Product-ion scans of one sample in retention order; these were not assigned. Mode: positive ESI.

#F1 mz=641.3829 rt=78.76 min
195.071 100
229.288 12
283.262 14
308.198 7
339.189 7
349.427 10
380.176 9
395.194 6
416.445 9
437.378 8
461.466 11
503.549 6
511.811 7
515.697 7
545.607 6
552.693 9
557.862 8
559.544 13
581.626 49
583.282 31
584.225 20
590.784 17
594.358 8
606.489 20
607.897 11
622.789 32
623.652 62
624.528 68

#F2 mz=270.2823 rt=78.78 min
87.094 1
97.095 1
98.128 1
126.146 1
137.107 3
139.133 1
142.143 1
144.141 4
156.189 2
158.125 100
168.086 2
178.170 2
182.141 2
195.053 2
196.212 3
210.135 9
212.205 3
214.036 1
217.996 1
220.255 1
223.098 1
225.209 3
226.182 2
228.010 8
234.150 9
238.150 1
252.213 29
253.099 16

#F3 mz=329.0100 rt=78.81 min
98.985 100
116.969 12
134.980 1
174.994 14
176.991 8
177.923 1
184.858 3
195.038 71
199.200 1
226.907 1
253.001 2
268.266 16
268.953 11
310.999 4

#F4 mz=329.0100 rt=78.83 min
99.044 2
111.065 1
149.130 1
174.978 8
177.071 3
195.091 7
201.965 1
203.929 1
213.188 2
250.963 49
251.761 2
252.958 100
253.879 2
255.110 4
268.296 14
269.099 5
272.298 2
285.247 2
310.154 3
311.130 34
312.096 4

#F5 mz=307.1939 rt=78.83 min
93.070 5
95.086 8
95.920 4
107.041 4
121.030 100
123.081 5
135.119 6
149.025 88
153.142 4
175.946 4
213.057 29
231.993 5
293.023 5

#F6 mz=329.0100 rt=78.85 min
99.109 2
133.142 2
171.162 2
174.999 12
177.036 7
183.160 2
185.152 2
195.073 5
213.093 1
251.018 54
252.105 4
253.018 100
253.882 3
268.322 22
269.167 3
270.270 1
283.098 2
301.209 2
310.206 5
311.096 44
312.201 2

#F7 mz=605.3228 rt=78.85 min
95.086 5
109.103 3
111.118 3
121.103 5
123.119 3
159.082 11
193.042 8
197.135 4
213.166 11
215.085 3
215.145 28
223.054 18
231.175 3
241.064 8
243.177 12
265.314 2
271.208 82
279.117 100
297.128 12
335.180 72
343.089 9
361.100 6
399.149 3
461.428 2
493.196 7
519.514 3
549.257 6
605.321 61

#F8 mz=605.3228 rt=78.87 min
159.061 5
213.134 3
215.209 11
223.081 8
241.067 9
243.203 6
265.269 4
269.317 3
271.160 46
277.214 2
279.076 45
280.093 3
293.294 3
297.147 14
335.125 100
341.359 5
353.285 4
367.450 4
437.148 10
493.239 22
513.462 3
545.474 6
547.410 3
548.623 7
549.260 59
586.929 9
587.641 12
588.459 7

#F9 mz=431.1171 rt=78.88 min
94.895 2
98.985 100
101.058 2
109.103 3
114.968 2
134.989 2
149.045 2
175.148 3
176.803 2
195.038 4
208.955 24
210.952 12
216.944 2
316.929 14
320.922 3
361.029 7
411.150 3
413.082 29

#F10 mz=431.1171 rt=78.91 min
175.227 3
208.879 17
210.902 9
235.964 3
237.090 74
273.087 7
289.179 3
293.238 4
305.120 4
311.273 4
318.881 58
319.945 4
320.864 95
321.731 8
343.015 16
343.852 4
356.291 3
371.098 4
373.342 8
374.738 5
375.418 10
395.367 4
397.442 3
400.705 3
411.495 4
412.471 11
413.167 100
414.263 23

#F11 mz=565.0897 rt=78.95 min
195.147 5
215.224 6
237.130 6
239.235 8
243.202 5
256.309 6
267.155 5
271.207 7
279.214 7
281.340 26
293.178 7
299.370 10
310.347 7
323.161 5
327.263 25
335.352 18
371.186 79
379.394 7
435.481 6
453.371 29
505.578 23
509.314 100
510.686 6
529.592 8
546.740 25
547.744 69
548.437 42
556.665 7

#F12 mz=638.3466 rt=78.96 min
109.103 3
113.898 3
268.751 2
337.029 6
393.092 10
394.091 5
470.127 3
505.509 3
525.186 9
526.189 27
538.336 3
581.247 15
582.252 100
588.801 2
604.169 3

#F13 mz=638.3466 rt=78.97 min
311.355 1
339.364 1
371.150 1
401.437 1
445.466 1
478.267 1
502.907 1
526.319 3
578.477 3
580.503 3
581.359 14
582.340 100
583.356 7
620.261 5
620.879 4
621.602 18
629.390 2

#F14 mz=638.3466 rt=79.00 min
283.262 2
311.256 3
315.385 1
372.345 1
502.856 1
525.562 1
526.326 3
540.636 1
541.567 1
550.634 1
581.289 18
582.303 100
583.385 4
595.801 2
602.624 1
603.680 2
610.681 1
618.266 1
620.388 15
621.548 21
629.481 3

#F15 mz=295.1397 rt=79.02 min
121.144 2
143.095 3
153.139 3
157.111 3
166.939 3
175.195 5
182.039 4
183.210 3
197.114 6
209.197 2
211.207 5
223.127 3
225.234 3
233.173 6
235.090 13
236.215 5
237.150 20
239.228 3
241.199 4
245.201 2
249.249 6
251.778 2
253.205 12
259.272 6
263.218 17
267.213 2
277.215 100
278.150 9

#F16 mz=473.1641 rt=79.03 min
90.100 5
116.969 18
126.926 5
130.050 5
134.819 6
181.926 5
195.038 100
237.085 43
269.267 5
352.908 5
375.421 6
421.873 5
436.284 5

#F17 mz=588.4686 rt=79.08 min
128.147 32
142.119 100
174.026 5
237.251 6
249.176 9
309.386 5
325.348 5
332.347 6
337.351 6
338.313 6
390.448 6
446.356 5
447.387 7
457.444 8
460.495 6
461.542 6
511.384 5
528.392 27
529.302 16
537.502 6
539.435 5
545.530 5
546.589 10
552.573 14
553.458 20
570.669 65
571.537 85
579.530 12

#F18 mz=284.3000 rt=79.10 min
97.119 3
102.102 2
108.091 2
109.116 3
127.158 8
128.155 2
142.138 5
153.154 2
158.147 46
164.207 2
168.179 3
170.181 8
172.154 3
180.219 3
187.010 3
196.137 3
200.085 2
214.210 2
223.153 4
224.166 5
226.204 3
228.113 3
238.251 3
249.281 41
250.265 2
256.282 68
266.241 28
267.275 100

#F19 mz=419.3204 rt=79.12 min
85.081 33
107.101 4
113.133 12
127.056 76
141.147 13
149.051 26
166.940 3
253.095 3
261.076 13
269.244 4
273.287 4
274.212 10
275.073 100
289.272 17
290.096 3
293.201 51
307.169 5
331.355 6
339.091 4
345.211 6
358.346 6
361.319 14
363.143 5
377.248 5
383.300 4
401.311 40
402.304 12
403.091 3

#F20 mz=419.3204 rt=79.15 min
107.005 6
113.092 11
127.021 54
141.185 9
148.999 23
166.079 2
167.049 3
195.118 4
233.257 3
238.138 4
251.105 3
252.172 3
261.222 11
275.094 100
279.155 5
289.188 21
293.187 29
302.173 5
307.360 3
345.339 4
358.358 2
359.130 3
363.245 4
377.331 3
387.181 3
392.153 3
401.382 38
402.255 3

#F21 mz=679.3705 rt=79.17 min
261.260 6
286.190 5
291.216 6
299.250 4
325.344 9
409.302 9
427.486 6
443.418 4
451.252 8
462.498 7
489.532 9
497.474 4
501.867 8
506.178 6
511.348 7
525.251 9
537.450 8
561.357 7
605.447 5
619.299 4
621.135 13
623.483 21
638.107 5
652.639 13
661.615 100
662.577 91
663.532 6
676.874 5

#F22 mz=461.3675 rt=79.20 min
85.093 46
141.139 71
149.003 15
155.128 45
155.924 1
167.089 3
287.277 1
289.128 100
293.081 3
303.144 76
306.261 3
307.252 41
321.223 47
329.168 3
403.241 1
425.952 1
431.256 1
433.356 2
443.511 12
444.395 1

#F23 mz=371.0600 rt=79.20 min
116.969 12
118.985 2
159.017 3
161.032 2
192.900 2
195.038 100
237.086 1
252.958 1
268.953 8
285.013 1
295.006 1
311.000 11
329.011 14
353.048 4
355.073 2
371.058 8

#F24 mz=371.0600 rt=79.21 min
111.083 1
128.965 5
147.011 4
161.020 2
194.957 22
203.063 2
237.060 2
241.078 6
243.224 1
253.103 1
259.141 18
269.017 2
274.276 1
287.031 2
294.963 11
311.086 10
313.037 2
328.353 3
329.000 100
352.270 2
353.073 17
354.062 1
355.073 44

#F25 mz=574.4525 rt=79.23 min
117.075 6
128.091 100
181.128 5
292.880 13
311.335 6
322.320 15
392.686 9
398.359 12
422.344 6
424.675 10
447.469 56
448.355 6
450.537 9
453.134 7
461.544 12
469.369 6
483.459 6
497.495 7
513.365 6
514.287 35
516.707 13
518.699 7
538.448 16
539.524 13
556.521 75
557.590 84
561.427 6
563.332 8

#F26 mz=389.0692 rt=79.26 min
137.012 17
149.035 3
185.180 6
189.112 3
195.138 6
203.138 5
221.920 4
253.005 3
255.973 3
267.321 6
269.193 4
273.251 3
287.160 4
291.160 4
304.749 3
310.220 3
312.185 3
328.098 4
329.215 12
330.371 6
346.357 5
347.189 3
348.196 3
353.363 11
354.274 4
361.340 8
371.109 100
372.267 73

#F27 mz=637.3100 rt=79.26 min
95.086 1
97.102 1
119.087 1
147.118 3
209.813 1
239.049 3
295.113 1
337.027 12
393.090 27
469.122 3
525.185 45
557.003 1
581.249 100
611.250 1
637.308 10

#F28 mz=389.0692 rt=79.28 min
109.149 2
115.016 3
137.031 4
153.045 3
159.049 2
167.111 3
182.192 6
195.148 6
240.207 2
248.276 3
255.237 3
257.114 4
262.969 3
276.239 4
279.160 7
305.072 2
319.347 6
329.239 11
330.188 4
332.411 4
345.203 4
346.313 5
347.350 5
353.302 4
360.330 3
371.165 100
372.199 35
373.079 7

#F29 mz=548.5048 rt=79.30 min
117.067 5
164.957 5
215.239 6
255.216 6
260.985 5
269.261 8
296.143 7
298.146 9
311.322 28
313.313 7
324.366 4
359.166 5
389.335 7
407.013 11
409.163 6
433.443 6
463.114 4
475.475 40
487.688 5
488.416 8
490.320 11
504.375 5
521.576 10
523.742 6
530.566 90
531.434 100
532.064 27
539.955 24

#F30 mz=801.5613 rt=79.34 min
203.164 9
219.109 100
377.303 1
411.465 2
431.180 5
448.316 2
504.005 2
515.423 1
545.661 1
547.593 2
548.746 5
557.516 2
560.376 3
572.773 1
573.676 2
616.682 1
671.521 2
701.772 1
725.068 2
728.614 4
741.767 2
743.653 3
745.658 2
759.261 1
765.688 2
782.810 8
783.921 17
784.688 34

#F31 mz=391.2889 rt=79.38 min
107.118 1
113.146 23
140.963 5
148.974 57
167.024 18
177.125 2
183.150 4
195.240 3
233.141 6
247.256 4
249.307 2
251.115 3
261.150 16
263.309 2
264.188 1
265.129 3
275.140 2
279.218 100
289.225 4
313.340 2
335.265 2
349.275 4
350.120 5
355.850 2
359.383 2
363.730 1
373.307 32
382.812 3

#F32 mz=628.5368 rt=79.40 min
196.064 5
298.110 7
329.327 7
341.265 7
343.207 5
355.205 10
369.284 6
383.356 19
397.350 7
438.940 6
441.098 6
460.804 6
514.347 5
516.365 7
520.246 8
523.662 9
541.572 8
555.787 5
565.534 6
568.531 21
569.223 18
570.176 8
571.714 10
572.501 5
593.457 25
610.558 64
611.649 100
619.890 10

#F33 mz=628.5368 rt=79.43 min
355.299 37
359.235 8
377.330 22
383.394 20
391.298 7
393.310 8
411.453 13
439.497 12
467.511 19
509.599 8
513.626 12
523.518 7
538.721 10
540.364 7
551.685 14
553.441 10
565.700 7
567.570 13
568.423 8
571.258 8
572.410 9
586.455 9
593.594 11
597.627 7
600.536 7
609.842 8
610.508 49
611.518 100

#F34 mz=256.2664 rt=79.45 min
68.093 4
116.118 8
117.153 4
138.181 4
142.178 9
154.186 6
158.065 5
171.221 4
172.209 4
180.039 31
183.029 8
184.224 4
195.145 6
196.106 53
198.120 9
199.024 6
200.150 4
206.174 14
210.224 10
211.100 9
213.920 20
215.203 5
220.188 7
221.233 8
224.139 19
228.212 39
238.202 100
239.149 70

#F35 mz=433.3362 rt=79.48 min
98.985 31
104.955 3
149.025 100
176.120 3
176.138 3
208.955 4
210.953 6
334.105 3
396.769 3
426.023 3

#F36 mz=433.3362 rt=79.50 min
83.088 2
85.122 41
127.059 56
141.116 58
149.005 25
167.113 3
181.093 2
209.206 2
211.035 3
227.241 1
244.885 3
275.138 86
286.298 1
289.136 100
293.189 25
307.228 24
319.005 2
320.906 21
321.879 4
322.998 12
323.946 3
359.046 2
373.403 2
377.116 3
398.256 1
405.181 1
415.329 10
416.368 14

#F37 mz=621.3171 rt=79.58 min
121.102 1
147.118 4
159.082 4
189.165 1
193.043 3
197.135 1
213.166 5
215.145 13
223.054 13
231.080 1
241.198 2
243.177 5
245.000 1
271.209 25
279.117 22
281.132 1
295.112 1
297.129 1
312.926 6
335.181 18
377.095 3
397.064 1
427.068 17
433.159 24
453.128 14
509.191 34
565.255 5
621.317 100

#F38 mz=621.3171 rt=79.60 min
159.164 1
215.141 4
223.110 1
241.299 8
243.201 2
271.198 12
279.224 7
281.269 1
335.229 16
377.278 1
427.191 10
433.263 14
434.246 1
453.270 5
509.253 44
510.176 1
564.241 4
565.306 100
602.599 1
603.530 3
604.512 1

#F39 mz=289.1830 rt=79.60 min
95.872 3
98.986 7
106.087 10
109.102 5
116.910 12
121.030 8
125.001 8
130.925 4
132.994 4
144.943 12
162.975 11
170.215 4
172.973 100
173.976 4
174.916 81
174.952 4
179.075 7
190.983 12
192.927 5
224.966 12
226.964 7
228.207 5
229.038 26
230.776 4
232.997 5
271.170 7
271.206 4

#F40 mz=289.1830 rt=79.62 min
88.052 9
107.072 22
139.168 8
144.136 5
145.138 10
149.097 7
173.079 4
175.107 12
183.115 12
189.031 18
207.186 3
214.948 4
219.076 3
224.970 15
227.164 4
229.047 100
230.078 22
231.202 24
233.056 11
245.164 14
247.146 7
256.971 9
261.203 14
261.951 4
263.196 9
271.256 75
272.164 9
273.010 5

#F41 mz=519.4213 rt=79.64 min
125.147 7
135.159 6
151.052 6
223.219 6
241.220 16
247.263 5
253.160 12
255.124 7
267.198 13
281.323 7
283.344 15
290.067 5
293.234 12
311.321 17
350.209 5
443.515 6
457.393 6
459.278 19
461.372 5
469.707 9
483.591 8
484.387 8
491.380 11
501.488 100
502.436 43
503.263 16
505.974 5
510.076 6

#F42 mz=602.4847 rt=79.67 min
156.191 41
163.048 8
252.950 9
269.240 8
271.267 10
292.152 10
340.372 15
357.352 9
400.305 14
462.293 13
469.477 10
471.316 8
473.371 10
476.263 12
488.282 13
506.300 12
507.537 9
526.512 9
528.596 10
542.407 21
544.753 31
555.348 41
567.194 12
568.364 14
584.563 100
585.590 71
586.381 9
594.543 27

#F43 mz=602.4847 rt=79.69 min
142.136 33
249.164 13
269.235 9
283.308 10
321.003 13
389.344 9
404.258 11
431.509 9
441.236 11
452.507 17
461.388 22
469.796 9
483.457 10
506.003 23
540.829 19
542.632 20
544.573 13
545.708 14
555.136 23
566.494 19
567.113 13
570.712 10
574.291 14
579.529 12
582.588 12
584.379 79
585.565 100
600.128 19

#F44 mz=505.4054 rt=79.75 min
137.142 16
171.125 9
195.046 7
207.249 10
209.212 22
217.127 16
253.158 11
263.270 7
281.146 10
288.173 8
379.040 10
393.412 8
413.460 7
417.110 15
427.205 8
430.290 8
435.212 8
447.221 13
448.875 14
455.447 10
460.263 8
463.241 11
469.376 10
473.352 10
478.466 10
487.491 100
488.416 81
496.737 32

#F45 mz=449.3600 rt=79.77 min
85.063 33
99.102 19
123.045 2
141.122 84
142.088 60
143.167 23
149.001 5
150.010 6
151.037 2
194.957 2
251.295 2
253.276 2
275.112 2
289.020 43
290.114 100
291.131 95
305.140 3
307.157 6
308.246 35
309.292 38
337.299 3
343.374 2
389.320 4
391.234 2
405.433 2
431.273 31
432.233 9
435.946 2

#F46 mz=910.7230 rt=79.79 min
191.241 7
222.927 6
283.333 9
573.423 13
585.276 12
625.632 18
626.421 14
647.794 9
655.159 6
769.752 8
781.745 10
795.823 6
818.315 11
850.922 15
865.844 9
875.630 16
893.107 100

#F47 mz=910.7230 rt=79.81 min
205.115 49
255.313 26
483.572 79
538.792 29
608.827 26
609.799 33
626.708 26
654.782 41
657.974 30
675.750 32
681.577 33
692.624 39
698.342 100
738.736 27
786.554 24
799.297 67
808.908 39
822.797 72
848.061 47
851.028 11
867.362 47
869.066 79
877.034 38
883.821 52
893.019 66
901.639 100

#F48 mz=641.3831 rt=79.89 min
195.070 100
283.270 60
322.313 11
369.367 15
379.264 9
389.175 12
399.296 15
405.369 13
419.106 13
444.319 11
453.965 15
469.494 9
484.321 20
492.476 16
507.356 15
511.500 11
555.473 12
564.567 11
580.864 13
581.479 48
583.590 42
607.762 23
612.616 13
621.526 22
622.972 30
623.756 69
624.574 68
632.409 39

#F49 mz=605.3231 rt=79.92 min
159.046 6
213.193 3
215.124 9
223.023 10
241.075 10
243.206 6
265.291 2
271.166 44
279.092 44
297.180 20
335.142 100
343.038 3
353.191 7
399.233 3
437.128 4
475.385 3
493.298 26
545.417 10
546.127 2
547.361 2
549.231 80
553.824 3
569.616 2
571.421 2
586.484 3
587.597 11
588.422 8
589.456 3

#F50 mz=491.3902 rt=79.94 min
179.144 12
194.951 6
223.204 8
239.280 9
241.281 8
251.204 10
261.176 6
283.275 7
303.321 6
307.243 8
322.185 6
333.384 9
337.146 7
357.216 6
358.221 6
371.059 5
379.328 11
383.083 9
393.471 6
431.141 6
433.108 7
439.695 12
449.334 9
455.326 13
459.498 7
473.363 100
474.366 43
482.994 15

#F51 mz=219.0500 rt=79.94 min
95.050 10
105.046 12
141.002 76
158.931 1
219.050 100

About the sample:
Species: Mus musculus
Instrument: LTQ Orbitrap Velos
Preparation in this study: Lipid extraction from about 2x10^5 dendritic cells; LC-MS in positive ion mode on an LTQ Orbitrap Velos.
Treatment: West Nile virus wild type (WNV-NY)
Method: lipidomics, positive mode, LTQ Orbitrap Velos
Material: dendritic cells
Time: 8 h
Title: Mouse dendritic cell lipidome response to wild-type West Nile virus (WNV-NY)
Keywords: omics, proteomics, West Nile virus
